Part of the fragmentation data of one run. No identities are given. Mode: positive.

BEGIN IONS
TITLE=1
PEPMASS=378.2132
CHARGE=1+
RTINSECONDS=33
97.1224 15
99.0976 24
113.0628 30
115.1272 14
123.0666 10
141.1556 15
155.1388 18
157.0705 25
159.2092 10
225.1431 11
248.2291 22
293.2100 22
304.2824 13
315.1422 11
343.2616 33
359.6589 13
360.4283 100
361.2801 80
END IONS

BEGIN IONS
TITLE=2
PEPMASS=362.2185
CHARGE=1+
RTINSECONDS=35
97.1298 10
98.9583 17
101.0590 5
111.0430 5
113.0154 9
123.0366 4
137.1736 5
156.9462 7
232.1903 4
285.1796 6
299.1522 5
302.1694 7
303.1457 6
318.1567 6
319.1153 5
327.2154 21
344.1898 23
345.1230 100
END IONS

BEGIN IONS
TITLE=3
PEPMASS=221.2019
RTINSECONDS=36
111.1231 8
123.0203 4
133.0602 6
161.2000 9
165.1686 5
175.0991 24
179.1180 16
193.1053 11
203.2117 100
END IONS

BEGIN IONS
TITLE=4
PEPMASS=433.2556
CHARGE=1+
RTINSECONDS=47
123.0589 13
141.1179 18
235.0325 9
271.1123 13
275.1541 13
289.1475 12
321.0270 38
322.9943 31
345.1497 13
349.1084 10
371.0017 10
373.1822 22
375.2370 22
387.3669 16
397.2935 16
398.2261 33
415.2037 100
416.2332 75
END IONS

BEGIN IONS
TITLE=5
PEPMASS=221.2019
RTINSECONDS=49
109.1098 10
111.1122 8
113.0509 12
125.0296 14
137.1460 4
147.0969 10
161.1280 29
163.2013 28
175.1038 44
177.2218 9
179.1366 13
193.1992 14
203.1213 100
204.0999 10
END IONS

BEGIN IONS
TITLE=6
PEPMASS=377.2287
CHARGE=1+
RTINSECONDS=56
158.2017 5
169.1411 9
195.2111 6
251.2010 5
277.2006 5
289.2702 8
315.1216 11
317.0907 31
319.0493 20
323.2600 6
333.2956 14
335.3087 6
341.1107 8
342.2352 10
343.1329 5
345.2941 6
359.2043 100
360.2892 36
END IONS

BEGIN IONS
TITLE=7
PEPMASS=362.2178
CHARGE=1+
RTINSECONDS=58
97.1208 11
99.0632 15
101.0896 5
113.0517 8
115.1090 5
123.0221 8
157.0677 11
159.1028 5
271.2267 5
277.0512 5
285.1116 8
299.0515 4
302.0931 12
317.3139 5
327.1253 22
344.2029 21
345.1748 100
END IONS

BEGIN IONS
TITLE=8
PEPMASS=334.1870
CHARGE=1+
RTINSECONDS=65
97.0555 33
99.0669 18
101.1139 44
109.1323 20
111.0932 13
115.0452 32
131.0539 18
141.1157 16
149.0927 31
155.1250 11
157.0337 17
167.0912 14
169.0911 34
171.0903 45
271.0688 14
299.1609 18
316.1670 35
317.1534 100
END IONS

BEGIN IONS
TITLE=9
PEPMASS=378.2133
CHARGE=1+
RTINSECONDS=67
97.0673 13
99.1228 12
101.0757 11
111.1357 7
113.1345 12
115.1501 8
123.0724 11
141.0256 6
157.0627 10
248.1839 8
293.1570 9
318.2466 10
320.1822 7
334.0772 6
343.0439 15
360.1923 42
361.2248 43
378.2112 100
END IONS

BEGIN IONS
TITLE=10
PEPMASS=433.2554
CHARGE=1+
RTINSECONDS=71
275.1844 16
313.1886 18
315.1411 9
320.9627 33
321.8875 9
322.9932 15
335.1812 10
345.0728 14
359.1691 10
372.8962 32
375.0833 19
387.1964 10
389.1460 18
391.0913 11
398.2226 16
405.2399 11
415.1731 100
416.1811 87
END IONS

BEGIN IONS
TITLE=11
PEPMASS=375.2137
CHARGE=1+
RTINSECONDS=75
123.1326 9
169.1616 12
183.0792 7
277.0918 8
283.1902 8
287.1444 8
291.1534 7
299.2653 9
301.1058 11
315.0689 24
317.1678 18
319.1671 22
331.1475 20
332.1021 7
339.2954 8
340.2780 8
357.1853 100
358.1995 55
END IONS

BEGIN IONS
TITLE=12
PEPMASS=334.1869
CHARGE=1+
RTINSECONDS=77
97.0525 32
99.1367 16
101.0619 25
109.0362 19
111.0437 11
113.0466 23
115.0816 16
123.1057 10
127.0945 10
141.1110 15
149.0970 15
157.1314 13
167.0085 14
169.1077 29
171.1645 26
298.9987 24
316.1581 25
317.1323 100
END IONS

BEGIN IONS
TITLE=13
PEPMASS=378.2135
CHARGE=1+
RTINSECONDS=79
97.0646 76
99.0443 100
110.1217 30
115.0751 51
123.0806 64
141.0915 59
162.8044 33
169.0875 37
274.2296 32
276.9303 35
292.9320 46
298.0709 32
360.1127 67
END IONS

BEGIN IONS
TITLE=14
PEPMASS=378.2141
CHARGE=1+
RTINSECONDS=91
99.0639 39
101.0923 13
113.0746 31
115.0907 19
123.0954 33
141.1037 13
157.1481 17
267.1340 8
293.1527 9
316.0008 11
318.2100 26
319.0395 13
321.0471 8
332.1788 9
342.2253 20
343.2259 27
360.2097 100
361.2188 50
END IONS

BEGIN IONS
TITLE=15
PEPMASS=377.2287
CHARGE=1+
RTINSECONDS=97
197.2474 9
235.2238 6
249.0806 9
259.1544 7
271.3376 8
279.1644 7
289.2490 18
313.2658 7
317.0583 44
319.2377 26
331.3291 29
333.1040 19
335.1731 15
341.2329 18
342.1621 17
349.2881 6
359.1966 100
360.2263 40
END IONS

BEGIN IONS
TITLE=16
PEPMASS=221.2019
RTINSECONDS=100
109.0170 7
149.1285 5
151.1961 5
161.1941 20
163.1925 24
165.1490 5
175.1249 29
177.2021 5
178.9488 13
203.1072 100
END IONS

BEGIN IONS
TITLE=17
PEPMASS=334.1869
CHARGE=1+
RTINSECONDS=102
97.0785 30
101.1145 26
109.1375 13
111.0517 10
113.1481 23
115.0777 22
123.1145 10
141.1668 11
149.0358 19
155.0762 9
157.1841 15
167.1392 15
169.1152 19
171.0332 36
257.2495 13
274.1926 6
299.0833 21
316.9359 100
END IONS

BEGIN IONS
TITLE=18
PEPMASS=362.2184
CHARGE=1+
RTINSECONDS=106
101.1025 7
111.0715 4
113.0720 16
123.1353 6
157.1315 15
181.2175 4
232.1398 5
284.8521 7
302.3358 10
303.1610 6
317.1594 4
319.1391 5
327.1770 19
344.2694 25
345.1742 100
END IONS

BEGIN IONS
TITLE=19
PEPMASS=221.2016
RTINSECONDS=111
109.1252 2
147.1359 2
161.1648 10
163.1346 11
175.1581 14
177.1674 4
179.1691 4
193.1761 9
203.1600 53
204.2141 4
221.2046 100
END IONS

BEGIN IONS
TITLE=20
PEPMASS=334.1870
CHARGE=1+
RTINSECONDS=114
97.0730 41
99.0656 26
101.0677 46
109.0379 23
111.0089 15
113.0569 32
115.1463 37
123.1280 13
131.0654 15
149.0339 25
157.1615 15
167.0663 21
169.0404 32
171.0770 38
204.1629 12
299.1746 20
316.2314 34
317.1322 100
END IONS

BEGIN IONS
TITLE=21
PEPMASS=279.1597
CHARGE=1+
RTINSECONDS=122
123.1408 7
149.0263 24
191.1244 5
205.0204 100
219.1397 11
221.1795 12
233.0754 8
235.1511 5
237.2023 5
243.1825 10
251.2643 5
261.1257 85
END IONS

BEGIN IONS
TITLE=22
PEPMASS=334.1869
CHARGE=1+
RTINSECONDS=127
99.0731 23
101.1390 32
109.0682 18
111.0916 18
113.0348 27
123.0377 17
131.0355 11
141.1180 10
149.1106 27
157.0320 21
167.1034 17
169.0572 30
171.0833 41
204.2180 13
257.1402 14
299.1499 24
316.0342 37
317.1322 100
END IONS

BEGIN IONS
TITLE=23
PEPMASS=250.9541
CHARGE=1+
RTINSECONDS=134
113.1158 4
123.1498 30
125.1622 5
137.0834 5
175.0736 6
189.2030 4
191.0570 19
193.1458 11
205.1024 16
209.1199 45
215.1213 19
219.1505 5
223.1753 4
232.2488 5
233.1237 100
END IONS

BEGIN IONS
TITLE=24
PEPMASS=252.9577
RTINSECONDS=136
123.0999 7
153.1110 5
175.1306 5
193.0945 12
195.1354 10
207.0911 22
211.2076 8
217.2237 13
221.0137 4
225.2686 17
234.0832 5
235.1464 100
END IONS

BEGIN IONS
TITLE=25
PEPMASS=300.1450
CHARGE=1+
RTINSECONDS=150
282.1338 7
283.1360 56
300.1425 100
END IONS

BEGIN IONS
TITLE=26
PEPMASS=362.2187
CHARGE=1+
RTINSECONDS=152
97.0646 74
99.0441 100
101.0600 40
104.9926 71
111.0815 26
112.1290 20
113.0599 65
115.0756 26
120.1575 28
123.0807 34
128.9537 76
134.0338 22
153.1491 24
164.9211 50
187.8735 26
204.9403 55
272.0603 21
280.9005 59
END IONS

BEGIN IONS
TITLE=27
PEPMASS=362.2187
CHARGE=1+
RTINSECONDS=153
97.0105 8
99.0214 16
101.0576 6
111.0560 5
113.0749 10
115.0751 5
123.1558 7
157.0554 12
245.1337 4
275.1311 5
280.9951 16
285.1357 7
299.3068 5
302.2549 9
303.1446 10
327.1784 16
344.0394 19
345.1647 100
END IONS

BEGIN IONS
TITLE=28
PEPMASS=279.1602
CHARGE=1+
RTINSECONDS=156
149.0201 18
191.1403 10
205.0521 100
219.0726 10
221.2163 12
233.1403 5
243.2218 10
251.2111 6
261.1729 48
END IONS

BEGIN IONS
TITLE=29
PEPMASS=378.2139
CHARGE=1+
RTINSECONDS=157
97.0650 26
99.0443 21
128.9538 100
130.9075 15
131.0708 15
142.0990 17
173.0807 21
195.1588 16
240.2743 16
290.1451 24
294.1550 17
319.2211 15
360.1471 18
360.2648 20
END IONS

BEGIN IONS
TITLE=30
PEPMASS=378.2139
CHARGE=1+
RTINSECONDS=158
99.0710 30
111.1201 29
113.0924 36
115.0315 26
211.0352 21
213.0624 16
220.1292 16
248.1123 30
292.9508 32
295.1526 21
296.0371 61
297.0564 14
318.2504 39
321.0300 17
332.0796 18
343.2032 33
360.2133 100
361.2176 77
END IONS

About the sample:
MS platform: LTQ Velos ETD
Run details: run type: blank; method: lipidomics LC-MS/MS positive mode
Title: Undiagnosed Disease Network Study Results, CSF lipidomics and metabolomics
